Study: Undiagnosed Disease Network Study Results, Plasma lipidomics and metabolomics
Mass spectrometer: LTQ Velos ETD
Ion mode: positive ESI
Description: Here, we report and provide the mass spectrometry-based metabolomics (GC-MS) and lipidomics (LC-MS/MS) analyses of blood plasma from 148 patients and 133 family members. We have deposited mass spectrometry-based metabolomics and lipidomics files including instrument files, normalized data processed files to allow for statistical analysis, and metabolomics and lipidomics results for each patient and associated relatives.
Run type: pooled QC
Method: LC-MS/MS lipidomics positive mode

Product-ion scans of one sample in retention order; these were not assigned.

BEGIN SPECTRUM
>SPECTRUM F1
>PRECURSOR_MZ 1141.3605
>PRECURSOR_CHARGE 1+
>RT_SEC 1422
- 384.306   67
- 742.642   19
- 811.618   100
- 824.749   33
- 905.173   50
- 919.232   51
- 926.660   88
- 998.659   30
- 1053.111   80
- 1054.619   93
- 1059.116   73
- 1108.766   32
- 1123.273   86
END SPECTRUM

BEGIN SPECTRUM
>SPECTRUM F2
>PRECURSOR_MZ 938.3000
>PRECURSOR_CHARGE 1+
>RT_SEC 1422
- 237.079   100
- 238.079   23
- 239.075   18
- 311.097   4
END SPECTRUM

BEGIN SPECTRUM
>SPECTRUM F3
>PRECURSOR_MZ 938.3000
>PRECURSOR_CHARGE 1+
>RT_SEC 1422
- 207.112   8
- 236.999   100
- 238.005   29
- 238.984   24
- 311.032   8
- 312.974   4
- 355.038   5
- 371.048   6
- 445.089   4
- 459.049   5
- 461.064   5
- 609.099   5
END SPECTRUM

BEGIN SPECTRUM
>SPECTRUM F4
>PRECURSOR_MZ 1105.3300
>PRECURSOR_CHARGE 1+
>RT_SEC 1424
- 163.060   7
- 207.068   6
- 223.063   5
- 237.079   100
- 238.079   51
- 239.075   48
- 240.077   14
END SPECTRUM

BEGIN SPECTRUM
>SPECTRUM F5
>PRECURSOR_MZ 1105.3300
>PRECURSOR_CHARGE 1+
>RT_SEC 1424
- 1055.413   22
- 1056.256   100
END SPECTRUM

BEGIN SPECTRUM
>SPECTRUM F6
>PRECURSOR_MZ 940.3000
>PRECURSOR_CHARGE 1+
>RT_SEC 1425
- 237.079   100
- 238.079   43
- 239.075   48
- 240.077   10
- 311.097   5
END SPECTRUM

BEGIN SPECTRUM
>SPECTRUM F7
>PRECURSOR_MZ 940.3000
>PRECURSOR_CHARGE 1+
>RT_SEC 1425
- 207.021   8
- 209.047   7
- 237.030   100
- 238.029   43
- 239.042   51
- 240.043   14
- 241.090   8
- 268.813   8
- 281.059   4
- 283.040   4
- 311.074   8
- 312.143   12
- 313.143   7
- 357.134   8
- 371.030   5
- 373.050   10
- 431.090   5
- 447.119   6
- 448.217   4
- 462.188   4
- 535.145   5
- 609.242   5
- 614.518   4
- 824.677   7
- 879.605   5
- 880.545   6
- 881.694   9
- 908.325   5
END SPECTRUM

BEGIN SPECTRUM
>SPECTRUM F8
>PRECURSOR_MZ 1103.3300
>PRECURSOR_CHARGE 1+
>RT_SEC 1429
- 163.060   6
- 207.068   5
- 223.063   7
- 237.079   100
- 238.079   34
- 239.075   21
- 311.096   5
END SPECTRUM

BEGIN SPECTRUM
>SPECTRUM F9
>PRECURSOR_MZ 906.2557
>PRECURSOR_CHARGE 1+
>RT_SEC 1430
- 147.065   22
- 149.045   36
- 184.073   15
- 207.032   20
- 221.084   76
- 225.043   28
- 239.095   15
- 266.999   19
- 281.051   60
- 285.009   19
- 295.103   5
- 299.061   25
- 326.965   7
- 341.017   95
- 342.018   8
- 344.976   6
- 355.069   100
- 356.070   9
- 359.028   40
- 400.984   21
- 415.036   20
- 429.088   33
- 475.004   5
END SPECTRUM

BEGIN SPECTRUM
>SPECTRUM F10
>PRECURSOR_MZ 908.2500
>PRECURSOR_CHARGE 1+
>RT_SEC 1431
- 147.065   34
- 149.045   52
- 207.032   25
- 221.084   100
- 222.085   23
- 223.080   20
- 225.042   37
- 226.043   8
- 239.095   19
- 266.999   23
- 267.999   8
- 281.051   68
- 282.051   23
- 283.048   21
- 285.009   23
- 299.061   29
- 300.062   10
- 301.058   11
- 341.017   93
- 342.018   44
- 343.015   49
- 355.069   94
- 356.070   44
- 357.067   53
- 359.028   40
- 360.028   20
- 361.025   22
- 400.984   18
- 401.983   9
- 402.982   13
- 415.036   15
- 416.037   9
- 417.034   14
- 429.088   26
- 430.089   14
- 431.086   22
END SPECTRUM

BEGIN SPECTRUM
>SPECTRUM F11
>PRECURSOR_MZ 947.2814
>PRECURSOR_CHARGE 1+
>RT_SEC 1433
- 389.450   17
- 540.070   27
- 557.419   32
- 742.194   21
- 829.390   75
- 831.037   45
- 835.770   31
- 862.419   15
- 864.755   25
- 865.694   15
- 889.506   100
- 909.786   50
- 911.580   79
- 914.271   58
- 923.703   15
- 929.258   23
- 930.847   29
- 931.857   16
- 937.503   20
END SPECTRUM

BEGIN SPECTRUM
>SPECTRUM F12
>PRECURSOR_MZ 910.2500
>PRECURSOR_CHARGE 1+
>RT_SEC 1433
- 147.065   42
- 149.044   60
- 151.041   18
- 207.032   24
- 221.084   100
- 222.084   39
- 223.080   48
- 225.043   36
- 226.043   18
- 227.038   17
- 239.095   19
- 266.999   20
- 268.995   17
- 281.050   56
- 282.050   37
- 283.048   45
- 285.009   19
- 299.060   20
- 301.058   19
- 341.016   52
- 342.017   52
- 343.014   92
- 344.015   26
- 345.011   17
- 355.069   68
- 356.070   54
- 357.067   91
- 358.067   36
- 359.031   30
- 360.027   22
- 361.025   40
- 402.981   24
- 417.034   16
- 430.086   16
- 431.085   32
- 432.084   17
END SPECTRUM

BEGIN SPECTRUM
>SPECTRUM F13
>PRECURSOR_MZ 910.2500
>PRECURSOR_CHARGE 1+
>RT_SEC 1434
- 266.925   7
- 268.940   7
- 280.954   10
- 281.997   6
- 283.004   10
- 327.035   6
- 340.946   18
- 341.945   15
- 342.942   26
- 343.941   10
- 344.942   5
- 354.992   35
- 356.021   29
- 357.008   55
- 357.994   21
- 358.983   15
- 428.977   42
- 430.028   51
- 430.983   100
- 431.984   52
- 433.051   36
- 505.031   5
- 507.108   4
- 893.092   6
END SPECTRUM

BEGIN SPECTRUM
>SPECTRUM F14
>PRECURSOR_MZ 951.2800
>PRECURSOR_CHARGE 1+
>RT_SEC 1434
- 332.063   15
- 429.004   38
- 430.068   19
- 431.035   23
- 541.385   9
- 544.406   5
- 548.372   45
- 602.472   19
- 613.458   9
- 625.137   19
- 654.857   6
- 669.618   14
- 679.615   22
- 683.917   13
- 729.372   5
- 768.538   10
- 790.230   5
- 835.473   31
- 847.055   14
- 862.757   41
- 863.745   30
- 865.542   22
- 866.687   100
- 890.717   21
- 891.874   23
- 892.608   32
- 893.627   39
- 901.607   33
- 906.598   15
- 910.830   34
- 912.810   9
- 914.306   17
- 932.800   12
- 933.626   37
- 936.466   10
- 948.765   6
END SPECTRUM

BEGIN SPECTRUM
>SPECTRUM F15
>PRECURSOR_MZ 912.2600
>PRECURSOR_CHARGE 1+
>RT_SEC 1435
- 221.011   4
- 223.097   4
- 267.034   6
- 268.000   5
- 269.028   11
- 269.997   5
- 271.049   5
- 281.033   7
- 282.081   9
- 283.054   15
- 284.079   5
- 285.076   8
- 341.017   11
- 342.118   15
- 343.036   33
- 344.019   20
- 345.031   17
- 355.065   25
- 356.061   31
- 357.081   60
- 358.062   43
- 359.069   39
- 360.101   12
- 361.023   7
- 429.058   24
- 430.090   40
- 431.069   100
- 432.085   90
- 433.069   92
- 434.092   38
- 435.079   17
- 505.165   4
- 507.133   6
- 894.202   5
- 895.193   11
END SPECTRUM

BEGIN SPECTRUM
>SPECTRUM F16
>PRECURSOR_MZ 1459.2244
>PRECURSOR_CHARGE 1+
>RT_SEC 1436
- 1145.915   4
- 1159.880   9
- 1173.879   5
- 1232.809   5
- 1233.777   14
- 1246.868   10
- 1247.891   31
- 1262.032   13
- 1321.238   8
- 1322.000   21
- 1335.230   21
- 1335.936   100
- 1351.789   37
- 1408.982   5
- 1409.895   28
- 1423.448   10
- 1424.092   20
- 1425.910   14
- 1442.030   5
END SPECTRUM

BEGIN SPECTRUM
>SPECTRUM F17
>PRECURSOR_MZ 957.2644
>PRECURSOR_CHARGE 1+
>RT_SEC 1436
- 252.268   12
- 264.268   100
- 265.271   14
- 282.278   12
- 616.636   5
- 632.627   6
END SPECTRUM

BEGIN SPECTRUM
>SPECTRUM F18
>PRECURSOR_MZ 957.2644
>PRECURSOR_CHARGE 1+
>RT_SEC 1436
- 264.191   96
- 265.306   10
- 602.611   8
- 614.588   100
- 615.533   32
- 616.615   23
- 617.630   8
- 632.579   77
- 633.630   40
- 794.658   10
- 795.699   5
- 837.631   35
- 838.621   31
- 839.644   10
- 874.534   5
- 897.717   7
- 910.663   10
- 911.593   7
- 938.772   11
- 939.847   7
END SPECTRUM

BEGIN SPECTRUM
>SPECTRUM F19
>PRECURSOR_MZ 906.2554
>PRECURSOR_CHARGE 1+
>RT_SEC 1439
- 147.065   25
- 149.044   39
- 184.073   9
- 207.032   21
- 221.084   73
- 225.042   27
- 239.095   13
- 266.998   22
- 281.050   62
- 285.009   20
- 295.103   5
- 299.061   26
- 326.965   6
- 341.017   100
- 344.975   5
- 355.069   99
- 359.027   44
- 400.983   22
- 415.036   22
- 418.994   4
- 429.087   34
END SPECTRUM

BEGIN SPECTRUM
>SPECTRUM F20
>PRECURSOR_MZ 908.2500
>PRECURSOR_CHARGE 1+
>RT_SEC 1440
- 147.066   28
- 149.044   49
- 207.032   26
- 208.033   8
- 221.084   85
- 222.085   23
- 223.080   19
- 225.042   37
- 227.041   7
- 239.094   18
- 266.998   24
- 281.051   57
- 282.051   20
- 283.047   20
- 285.009   22
- 286.008   7
- 295.103   7
- 299.060   22
- 300.059   8
- 341.017   93
- 342.017   40
- 343.015   41
- 355.069   100
- 356.069   42
- 357.067   41
- 359.028   37
- 360.028   16
- 361.025   23
- 400.983   15
- 402.983   10
- 415.037   12
- 416.037   8
- 417.035   11
- 429.087   27
- 430.087   12
- 431.087   25
END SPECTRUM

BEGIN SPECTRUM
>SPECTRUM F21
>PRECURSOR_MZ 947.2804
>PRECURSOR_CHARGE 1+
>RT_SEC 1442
- 489.051   5
- 673.524   4
- 735.479   7
- 815.629   100
- 816.645   11
- 834.890   7
- 837.724   7
- 887.413   4
- 904.648   5
- 911.572   5
- 919.251   11
- 920.585   6
- 928.604   23
- 929.665   9
- 930.602   5
END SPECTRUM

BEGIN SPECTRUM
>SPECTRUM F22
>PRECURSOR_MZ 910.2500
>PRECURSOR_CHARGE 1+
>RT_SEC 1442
- 266.997   7
- 267.869   4
- 268.967   5
- 281.020   9
- 281.977   8
- 283.054   8
- 286.885   5
- 326.992   4
- 327.953   5
- 340.903   18
- 342.007   16
- 343.007   28
- 343.948   9
- 344.910   13
- 354.982   33
- 355.937   36
- 356.971   48
- 357.970   27
- 359.043   18
- 428.954   39
- 429.981   54
- 430.960   100
- 432.083   55
- 433.089   42
- 505.010   10
- 893.315   9
END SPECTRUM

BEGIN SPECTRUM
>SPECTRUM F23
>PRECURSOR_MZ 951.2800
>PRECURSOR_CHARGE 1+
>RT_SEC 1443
- 207.093   14
- 237.094   48
- 251.047   10
- 291.046   27
- 312.029   65
- 340.956   10
- 371.062   18
- 491.430   14
- 547.996   36
- 580.549   15
- 593.987   22
- 594.979   17
- 604.245   75
- 609.088   99
- 627.431   9
- 635.206   8
- 639.593   13
- 642.634   21
- 669.952   14
- 670.644   12
- 728.961   17
- 729.864   10
- 843.215   31
- 861.478   21
- 862.915   100
- 863.801   45
- 891.483   11
- 902.474   56
- 929.504   36
- 932.734   23
- 933.451   61
- 934.721   53
- 936.519   40
- 937.395   23
END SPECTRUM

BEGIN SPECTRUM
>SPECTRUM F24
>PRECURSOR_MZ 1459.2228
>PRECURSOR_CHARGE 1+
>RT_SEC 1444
- 952.721   4
- 1039.137   9
- 1100.559   8
- 1114.948   7
- 1146.876   8
- 1159.624   8
- 1160.875   13
- 1174.964   9
- 1234.127   11
- 1234.872   32
- 1249.072   23
- 1263.043   19
- 1297.973   7
- 1321.868   26
- 1322.844   94
- 1324.414   8
- 1336.896   98
- 1353.302   14
- 1410.985   100
- 1411.903   6
- 1424.461   11
- 1425.118   20
- 1426.926   37
END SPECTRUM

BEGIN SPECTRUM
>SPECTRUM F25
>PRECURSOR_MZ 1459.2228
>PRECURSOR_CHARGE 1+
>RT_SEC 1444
- 1159.936   10
- 1173.953   4
- 1232.670   4
- 1233.887   19
- 1247.023   8
- 1247.893   31
- 1262.023   10
- 1321.304   16
- 1321.932   37
- 1335.148   28
- 1335.944   100
- 1351.201   6
- 1351.943   23
- 1409.817   52
- 1423.983   13
- 1426.036   12
- 1441.985   4
END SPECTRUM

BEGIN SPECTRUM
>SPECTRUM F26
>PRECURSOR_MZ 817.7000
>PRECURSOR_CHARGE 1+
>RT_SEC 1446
- 184.000   100
- 184.998   27
- 186.005   10
- 799.658   20
END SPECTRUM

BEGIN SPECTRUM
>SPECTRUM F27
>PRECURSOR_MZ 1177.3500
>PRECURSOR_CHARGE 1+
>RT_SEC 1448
- 223.063   9
- 237.079   100
- 238.080   35
- 239.075   21
- 311.095   4
END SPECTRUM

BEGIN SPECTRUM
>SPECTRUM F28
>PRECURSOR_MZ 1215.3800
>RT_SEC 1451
- 676.938   98
- 744.365   26
- 823.597   100
- 836.753   29
- 902.705   56
- 929.241   33
- 950.719   44
- 1047.538   20
- 1052.990   26
- 1130.007   86
- 1133.593   69
- 1155.651   40
- 1156.755   37
- 1165.784   51
- 1176.500   19
END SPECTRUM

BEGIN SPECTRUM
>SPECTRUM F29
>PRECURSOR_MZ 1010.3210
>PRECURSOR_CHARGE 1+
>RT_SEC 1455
- 237.061   100
- 281.061   5
- 311.079   15
- 355.037   12
- 371.085   9
- 385.222   4
- 429.150   7
- 444.977   5
- 607.141   5
- 829.228   4
END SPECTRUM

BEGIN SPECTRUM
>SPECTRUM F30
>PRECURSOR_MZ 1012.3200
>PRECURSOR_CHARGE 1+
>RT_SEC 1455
- 207.068   5
- 237.079   100
- 238.080   21
- 239.075   17
- 311.096   5
END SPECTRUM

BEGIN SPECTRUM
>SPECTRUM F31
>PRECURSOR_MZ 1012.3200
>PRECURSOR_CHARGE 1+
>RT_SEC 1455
- 206.959   7
- 237.041   100
- 238.067   41
- 239.032   23
- 267.088   6
- 280.971   6
- 311.059   10
- 312.115   7
- 313.145   4
- 355.058   13
- 371.141   8
- 372.120   6
- 429.094   7
- 460.063   5
- 533.161   4
- 534.986   5
- 683.157   6
END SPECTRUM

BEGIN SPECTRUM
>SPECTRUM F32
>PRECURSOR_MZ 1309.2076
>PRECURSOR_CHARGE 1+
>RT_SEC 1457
- 1100.918   11
- 1114.926   7
- 1188.849   47
- 1276.314   16
- 1276.976   100
- 1292.982   21
END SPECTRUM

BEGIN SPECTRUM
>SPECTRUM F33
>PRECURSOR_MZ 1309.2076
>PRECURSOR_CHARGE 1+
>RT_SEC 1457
- 1099.930   11
- 1114.082   7
- 1187.067   8
- 1187.978   34
- 1275.932   100
- 1292.038   20
END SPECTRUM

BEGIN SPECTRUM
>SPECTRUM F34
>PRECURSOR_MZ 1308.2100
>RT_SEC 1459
- 1024.982   5
- 1098.892   16
- 1112.903   11
- 1186.915   53
- 1274.882   100
- 1290.448   6
- 1291.063   18
END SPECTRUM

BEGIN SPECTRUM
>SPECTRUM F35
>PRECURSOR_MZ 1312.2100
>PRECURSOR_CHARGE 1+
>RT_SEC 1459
- 1102.148   5
- 1103.020   8
- 1116.192   5
- 1117.065   7
- 1188.949   5
- 1190.136   12
- 1190.992   54
- 1278.333   17
- 1279.040   100
- 1295.015   31
END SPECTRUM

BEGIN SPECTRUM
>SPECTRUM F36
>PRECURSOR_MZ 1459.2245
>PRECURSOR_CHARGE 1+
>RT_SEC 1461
- 477.011   12
- 757.034   20
- 818.009   8
- 850.934   10
- 922.668   23
- 999.076   34
- 1073.137   11
- 1113.165   22
- 1115.060   10
- 1146.888   19
- 1160.909   67
- 1174.569   5
- 1234.338   64
- 1235.106   96
- 1247.141   26
- 1249.112   87
- 1321.021   24
- 1322.973   100
- 1337.065   34
- 1342.600   6
- 1353.084   80
- 1371.807   16
- 1401.312   29
- 1404.194   14
- 1404.973   9
- 1408.925   6
- 1411.021   100
- 1424.142   12
- 1425.198   80
- 1427.060   29
- 1431.594   19
- 1436.386   20
- 1442.397   8
- 1443.213   35
- 1449.267   21
END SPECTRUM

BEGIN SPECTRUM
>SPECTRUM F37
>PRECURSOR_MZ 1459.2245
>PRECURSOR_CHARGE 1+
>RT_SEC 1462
- 1159.853   6
- 1173.810   8
- 1233.926   15
- 1247.140   9
- 1247.858   25
- 1262.045   5
- 1320.561   5
- 1321.881   32
- 1335.255   28
- 1335.924   100
- 1351.381   12
- 1352.054   24
- 1409.819   37
- 1424.002   34
- 1426.018   11
- 1441.925   7
END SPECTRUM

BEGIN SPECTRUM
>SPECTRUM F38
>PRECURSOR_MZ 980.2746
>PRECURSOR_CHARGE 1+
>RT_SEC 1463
- 147.065   31
- 149.045   48
- 207.032   25
- 221.084   81
- 225.042   34
- 239.095   16
- 266.998   19
- 281.050   100
- 285.009   16
- 295.102   5
- 299.061   42
- 326.965   13
- 341.017   91
- 344.976   9
- 355.069   74
- 359.028   39
- 400.984   16
- 415.036   40
- 429.088   20
- 475.002   7
END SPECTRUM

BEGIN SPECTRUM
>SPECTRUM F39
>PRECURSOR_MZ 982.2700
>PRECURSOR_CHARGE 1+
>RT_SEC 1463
- 147.065   40
- 149.044   72
- 207.032   24
- 221.084   91
- 222.084   22
- 223.080   17
- 225.042   40
- 226.042   6
- 239.094   18
- 266.998   23
- 281.050   100
- 282.051   41
- 283.048   27
- 285.009   19
- 299.060   45
- 300.063   16
- 301.057   14
- 326.964   14
- 341.017   89
- 342.017   33
- 343.015   39
- 344.975   7
- 355.069   60
- 356.069   24
- 357.066   31
- 359.027   36
- 360.028   15
- 361.026   14
- 400.984   9
- 401.983   6
- 415.035   31
- 416.035   16
- 417.033   21
- 429.088   13
- 430.087   7
- 431.085   12
END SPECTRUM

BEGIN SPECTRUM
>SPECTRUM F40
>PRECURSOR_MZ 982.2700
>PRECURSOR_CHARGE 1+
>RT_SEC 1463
- 221.127   7
- 249.057   5
- 250.977   7
- 265.074   8
- 267.021   16
- 268.200   5
- 269.128   6
- 281.060   99
- 282.099   42
- 283.060   41
- 295.144   8
- 299.066   13
- 300.044   7
- 301.091   5
- 325.009   9
- 326.077   7
- 326.972   10
- 341.034   47
- 342.068   22
- 343.027   17
- 355.066   51
- 356.062   29
- 357.083   31
- 358.893   9
- 369.108   5
- 415.014   13
- 416.063   8
- 417.114   8
- 429.085   100
- 430.099   58
- 431.086   80
- 502.221   5
- 503.082   61
- 504.109   49
- 505.056   68
- 965.065   13
END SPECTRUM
